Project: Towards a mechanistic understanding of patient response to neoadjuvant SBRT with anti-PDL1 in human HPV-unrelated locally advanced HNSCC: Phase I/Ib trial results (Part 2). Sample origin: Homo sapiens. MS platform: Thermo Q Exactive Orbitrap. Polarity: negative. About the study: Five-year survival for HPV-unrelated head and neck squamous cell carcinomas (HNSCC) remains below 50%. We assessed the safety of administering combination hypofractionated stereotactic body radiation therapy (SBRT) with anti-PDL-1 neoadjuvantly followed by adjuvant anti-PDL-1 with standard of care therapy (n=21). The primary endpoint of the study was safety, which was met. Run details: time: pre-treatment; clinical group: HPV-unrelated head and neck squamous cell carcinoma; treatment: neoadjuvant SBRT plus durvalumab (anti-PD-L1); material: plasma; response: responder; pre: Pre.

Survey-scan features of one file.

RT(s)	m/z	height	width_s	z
46	234.982	1.9e5	6	-
46	356.941	1.5e5	3	-
46	113.021	1.4e5	4	-
46	436.928	1.3e5	3	-
46	382.956	1.2e5	3	-
46	438.944	1.2e5	3	-
46	504.915	1.1e5	3	-
46	490.900	1.0e5	3	-
46	450.944	9.7e4	2	-
46	572.903	8.3e4	2	-
46	640.891	6.3e4	2	-
46	558.887	5.9e4	2	-
46	424.928	5.9e4	3	-
46	612.896	5.2e4	2	-
46	626.875	4.6e4	2	-
46	173.081	4.5e4	2	-
46	506.932	3.8e4	3	-
46	322.914	3.7e4	3	-
46	480.871	3.3e4	2	-
46	520.889	3.0e4	2	-
46	534.905	2.9e4	2	-
46	562.873	2.7e4	2	-
46	558.924	2.7e4	2	-
46	328.984	2.7e4	3	-
46	626.911	2.3e4	2	-
46	680.883	2.3e4	2	-
46	494.886	2.2e4	2	-
47	422.912	1.3e5	3	-
47	254.926	7.1e4	4	-
47	278.924	6.7e4	3	-
47	530.892	5.0e4	2	-
47	360.928	4.1e4	3	-
47	386.931	3.9e4	3	-
47	185.081	3.8e4	3	-
47	304.927	3.4e4	3	-
47	400.946	3.1e4	2	-
47	372.914	3.1e4	2	-
47	452.902	2.8e4	2	-
47	210.936	2.8e4	3	-
47	598.879	2.8e4	2	-
47	490.936	2.5e4	3	-
47	280.921	2.4e4	3	-
47	506.873	2.2e4	3	-
47	398.930	1.6e4	2	-
47	368.940	1.8e5	3	-
47	285.096	1.4e5	2	-
47	209.079	1.3e5	2	-
47	339.067	8.9e4	2	-
47	462.905	7.3e4	3	-
47	246.981	7.3e4	4	-
47	344.896	6.7e4	3	-
47	476.921	6.7e4	3	-
47	229.019	6.0e4	1	-
47	353.083	6.0e4	3	-
47	544.908	5.4e4	2	-
47	361.049	4.6e4	2	-
47	370.899	4.6e4	2	-
47	412.883	4.1e4	3	-
47	438.886	3.8e4	2	-
47	277.067	3.5e4	2	-
47	596.864	3.2e4	2	-
47	426.899	3.0e4	3	-
47	542.892	3.0e4	2	-
47	384.915	3.0e4	2	-
47	81.033	3.0e4	2	-
47	422.949	2.5e4	3	-
47	568.869	2.4e4	2	-
47	478.878	2.1e4	2	-
47	145.086	1.8e4	4	-
47	326.930	2.2e5	3	-
47	300.953	2.1e5	3	-
47	167.032	1.4e5	3	-
47	394.917	1.1e5	2	-
47	87.044	1.0e5	6	-
47	314.969	8.1e4	3	-
47	408.934	7.6e4	3	-
47	302.911	6.3e4	3	-
47	460.889	5.4e4	2	-
47	528.876	5.2e4	2	-
47	225.074	5.2e4	3	-
47	293.062	5.1e4	2	-
47	235.020	5.1e4	3	-
47	316.901	4.6e4	3	-
47	142.995	4.6e4	5	-
47	500.881	4.1e4	2	-
47	342.904	3.6e4	3	-
47	384.889	3.4e4	2	-
47	261.051	3.1e4	2	-
47	358.912	3.1e4	3	-
47	410.891	3.0e4	2	-
47	316.928	2.8e4	3	-
47	281.993	2.8e4	4	-
47	410.950	2.6e4	2	-
47	452.876	2.6e4	2	-
47	278.906	2.5e4	3	-
47	398.905	2.1e4	3	-
47	236.939	2.1e4	3	-
47	346.893	1.8e4	2	-
47	348.908	1.6e4	3	-
47	482.870	1.5e4	3	-
47	292.882	1.4e4	2	-
48	324.914	1.8e5	3	-
48	208.921	1.5e5	3	-
48	272.958	1.4e5	4	-
48	340.946	1.4e5	3	-
48	392.902	1.1e5	3	-
48	234.924	1.1e5	3	-
48	276.908	1.0e5	3	-
48	128.979	9.6e4	3	-
48	364.907	9.3e4	3	-
48	274.917	6.6e4	3	-
48	338.930	6.4e4	3	-
48	162.967	6.0e4	3	-
48	432.894	5.4e4	2	-
48	210.918	4.9e4	4	-
48	142.948	4.7e4	4	-
48	290.924	4.6e4	3	-
48	406.917	4.5e4	2	-
48	342.963	4.1e4	3	-
48	382.873	3.7e4	2	-
48	248.940	3.5e4	3	-
48	474.904	3.5e4	2	-
48	250.910	3.3e4	4	-
48	197.004	3.1e4	4	-
48	498.866	3.1e4	2	-
48	314.927	2.9e4	14	-
48	226.931	2.8e4	4	-
48	514.897	2.6e4	2	-
48	408.875	2.6e4	2	-
48	115.000	2.5e4	6	-
48	296.963	2.5e4	5	-
48	468.854	2.4e4	3	-
48	330.917	2.4e4	3	-
48	88.976	2.4e4	3	-
48	356.921	2.3e4	3	-
48	294.938	2.2e4	3	-
48	296.953	2.1e4	7	-
48	450.860	2.1e4	2	-
48	176.983	2.1e4	11	-
48	247.056	2.0e4	4	-
48	298.935	1.9e4	2	-
48	144.945	1.5e4	3	-
48	266.879	1.4e4	2	-
48	244.897	1.2e4	2	-
48	256.927	2.2e5	4	-
48	296.919	1.4e5	4	-
48	230.947	1.2e5	4	-
48	92.927	9.5e4	4	-
48	248.913	8.8e4	3	-
48	74.960	7.6e4	9	-
48	206.928	6.8e4	4	-
48	362.891	6.0e4	3	-
48	272.901	4.7e4	4	-
48	222.936	4.4e4	6	-
48	314.885	4.2e4	3	-
48	430.878	3.9e4	2	-
48	340.888	3.6e4	3	-
48	402.884	3.3e4	2	-
48	446.911	3.3e4	4	-
48	380.940	3.2e4	4	-
48	262.929	3.1e4	4	-
48	244.963	3.1e4	4	-
48	132.922	3.0e4	15	-
48	312.893	2.9e4	3	-
48	76.957	2.7e4	11	-
48	154.927	2.5e4	9	-
48	222.915	2.5e4	6	-
48	100.963	2.4e4	4	-
48	238.884	2.2e4	5	-
48	206.897	2.1e4	7	-
48	552.876	2.1e4	2	-
48	124.982	2.0e4	4	-
48	331.039	2.0e4	3	-
48	318.897	2.0e4	3	-
48	196.899	2.0e4	6	-
48	168.951	1.8e4	4	-
48	224.895	1.7e4	3	-
48	352.945	1.6e4	4	-
48	120.947	1.5e4	3	-
48	458.826	1.5e4	3	-
48	444.894	1.4e4	3	-
49	204.970	1.7e5	6	-
49	150.961	1.0e5	4	-
49	274.977	9.6e4	5	-
49	286.891	6.4e4	5	-
49	220.918	6.2e4	5	-
49	118.950	6.1e4	4	-
49	144.974	5.7e4	4	-
49	94.924	5.6e4	5	-
49	164.977	5.2e4	3	-
49	310.935	4.6e4	4	-
49	178.933	3.9e4	6	-
49	310.877	3.1e4	4	-
49	376.906	3.0e4	6	-
49	378.922	2.8e4	2	-
49	198.892	2.6e4	6	-
49	288.887	2.6e4	4	-
49	230.986	2.5e4	5	-
49	350.870	2.2e4	4	-
49	262.872	2.0e4	5	-
49	184.949	1.9e4	6	-
49	302.864	1.8e4	4	-
49	156.964	1.7e4	8	-
49	612.796	1.7e4	2	-
49	392.855	1.7e4	3	-
49	416.898	1.4e4	5	-
49	188.939	1.9e5	6	-
49	100.984	1.6e5	9	-
49	180.925	1.5e5	6	-
49	294.904	1.1e5	4	-
49	334.896	9.8e4	4	-
49	268.924	9.4e4	4	-
49	122.966	9.3e4	7	-
49	246.898	7.5e4	5	-
49	270.942	7.0e4	5	-
49	400.868	5.9e4	4	-
49	182.922	4.9e4	6	-
49	352.862	3.7e4	4	-
49	176.975	2.8e4	4	-
49	248.895	2.4e4	4	-
49	200.889	1.8e4	5	-
49	264.908	1.3e4	4	-
49	240.947	1.3e4	4	-
49	198.936	1.2e4	3	-
50	200.954	2.2e4	6	-
50	244.905	6.8e4	6	-
50	204.913	4.4e4	6	-
50	168.972	4.1e4	5	-
50	182.988	3.9e4	5	-
50	224.915	2.8e4	6	-
50	184.967	2.8e4	5	-
50	272.922	2.7e4	4	-
50	244.874	1.5e4	5	-
50	136.961	1.2e4	7	-
50	368.894	1.2e4	2	-
50	427.010	1.1e4	4	-
50	96.987	1.0e4	4	-
50	235.987	8.4e3	2	-
51	262.907	1.4e4	6	-
51	250.975	1.1e4	9	-
51	394.851	1.1e4	3	-
51	405.029	8.8e3	8	-
51	194.905	2.6e4	5	-
51	140.977	2.0e4	2	-
51	148.043	1.3e4	2	-
51	290.902	1.1e4	6	-
52	91.029	1.1e5	2	-
52	202.048	7.1e4	2	-
52	248.054	5.3e4	2	-
52	158.943	2.8e4	6	-
52	151.025	2.3e4	2	-
52	178.902	2.1e4	7	-
52	252.925	1.8e4	6	-
52	156.954	1.4e4	8	-
52	328.879	1.2e4	3	-
52	268.959	1.2e4	11	-
52	266.941	9.1e3	8	-
53	136.890	2.1e5	9	-
53	198.074	1.8e5	2	1
53	162.892	8.5e4	55	-
53	135.893	7.3e4	9	-
53	170.079	6.0e4	3	-
53	166.956	5.6e4	7	-
53	156.894	4.8e4	58	-
53	162.967	4.8e4	8	-
53	238.067	3.9e4	2	-
53	243.062	3.9e4	2	-
53	212.090	3.1e4	2	-
53	164.894	3.1e4	56	-
53	248.978	3.0e4	11	-
53	137.891	2.5e4	10	-
53	104.034	2.0e4	17	-
53	310.979	1.8e4	7	-
53	294.940	1.8e4	29	-
53	188.045	1.6e4	2	-
53	196.935	1.4e4	6	-
53	138.909	1.4e4	7	-
53	227.201	1.1e4	6	-
53	182.930	9.4e3	5	-
53	224.930	8.4e3	3	-
53	141.054	8.1e3	2	-
53	156.942	2.1e4	10	-
53	312.927	8.7e3	9	-
53	161.099	7.8e3	5	-
53	116.958	1.4e4	10	-
53	714.685	1.1e4	6	-
53	118.898	8.6e3	5	-
54	91.029	1.3e5	2	-
54	118.003	2.2e4	44	-
54	121.998	9.6e3	6	-
54	107.011	9.5e3	4	-
54	156.920	2.0e4	10	-
54	248.934	1.9e4	27	-
54	112.013	8.5e3	2	-
55	716.747	2.0e4	7	-
55	98.954	1.4e4	12	-
55	184.937	1.3e4	12	-
55	126.863	1.2e4	2	-
55	96.055	9.6e3	10	-
55	112.050	8.6e3	3	-
55	702.732	8.5e4	11	-
55	656.726	3.8e4	7	-
55	692.703	3.4e4	7	-
55	674.737	2.7e4	6	-
55	718.729	2.4e4	7	-
55	255.087	1.8e4	4	-
55	472.886	1.8e4	5	-
55	187.006	1.4e4	5	-
55	724.713	1.2e4	7	-
55	762.690	1.0e4	3	-
56	740.709	2.3e4	5	-
56	734.699	1.1e4	3	-
56	764.732	1.1e4	3	-
56	130.050	1.0e4	31	-
56	118.941	1.0e4	9	-
56	114.038	9.1e3	5	-
56	123.030	8.8e3	2	-
56	119.060	7.9e3	5	-
57	159.893	5.3e4	49	-
57	226.830	3.5e4	12	-
57	132.899	3.3e4	10	-
57	188.905	2.9e4	10	-
57	166.896	2.2e4	12	-
57	76.968	1.8e4	21	-
57	671.724	1.6e4	10	-
57	203.947	1.5e4	26	-
57	189.091	1.4e4	7	-
57	115.002	1.3e4	9	-
57	848.753	1.3e4	5	-
57	694.701	1.1e4	9	-
57	182.056	1.0e4	7	-
57	91.029	1.9e5	7	-
57	196.842	1.6e5	8	-
57	160.892	5.4e4	57	-
57	131.070	3.9e4	11	-
57	697.748	3.7e4	10	-
57	161.893	3.2e4	47	-
57	117.003	2.6e4	8	-
57	261.942	2.4e4	32	-
57	126.864	1.5e4	4	-
57	105.018	1.5e4	10	-
58	90.970	7.4e4	11	-
58	826.772	2.9e4	6	-
58	732.722	2.4e4	10	-
58	168.998	1.5e4	8	-
58	289.937	9.9e3	8	-
58	152.938	9.7e3	4	-
58	156.998	9.5e3	4	-
58	137.023	9.2e3	3	-
58	136.039	7.5e3	3	-
58	159.014	3.7e4	10	-
58	200.836	2.0e4	14	-
58	190.928	1.0e4	7	-
58	280.976	8.5e3	3	-
59	144.998	7.6e4	13	1
59	102.987	3.8e4	6	-
59	158.892	3.5e4	46	-
59	161.011	1.7e4	20	-
59	754.704	1.4e4	9	-
59	652.742	1.3e4	6	-
59	150.937	9.2e3	3	-
59	180.965	8.7e3	3	-
59	207.945	7.6e3	7	-
60	107.011	1.6e4	7	-
60	187.009	1.7e5	13	-
60	253.809	1.3e5	56	-
60	670.721	1.2e5	11	-
60	198.839	1.1e5	25	-
60	201.025	9.7e4	14	1
60	672.719	4.2e4	10	-
60	173.994	3.6e4	13	-
60	189.006	2.7e4	14	-
60	518.855	2.6e4	5	-
60	752.681	2.0e4	2	-
60	668.720	1.9e4	5	-
60	303.952	1.9e4	29	-
60	686.689	1.8e4	8	-
60	718.699	1.7e4	6	-
60	83.000	1.4e4	53	-
60	184.863	1.3e4	10	-
60	724.775	1.3e4	7	-
60	238.834	1.3e4	6	-
60	173.081	1.1e4	11	-
60	96.976	1.1e4	6	-
60	695.768	1.0e4	4	-
60	842.736	9.4e3	2	-
60	140.034	9.0e3	9	-
61	188.009	2.1e4	10	-
61	89.013	1.3e4	30	-
61	160.050	1.1e4	8	-
62	310.775	2.2e4	4	-
62	358.953	2.1e4	4	-
62	314.964	1.4e4	3	-
62	586.783	1.7e5	4	1
62	276.799	1.7e5	10	-
62	612.762	1.4e5	4	1
62	696.715	1.1e5	4	-
62	486.866	1.1e5	4	1
62	742.721	1.1e5	4	-
62	710.737	1.0e5	4	1
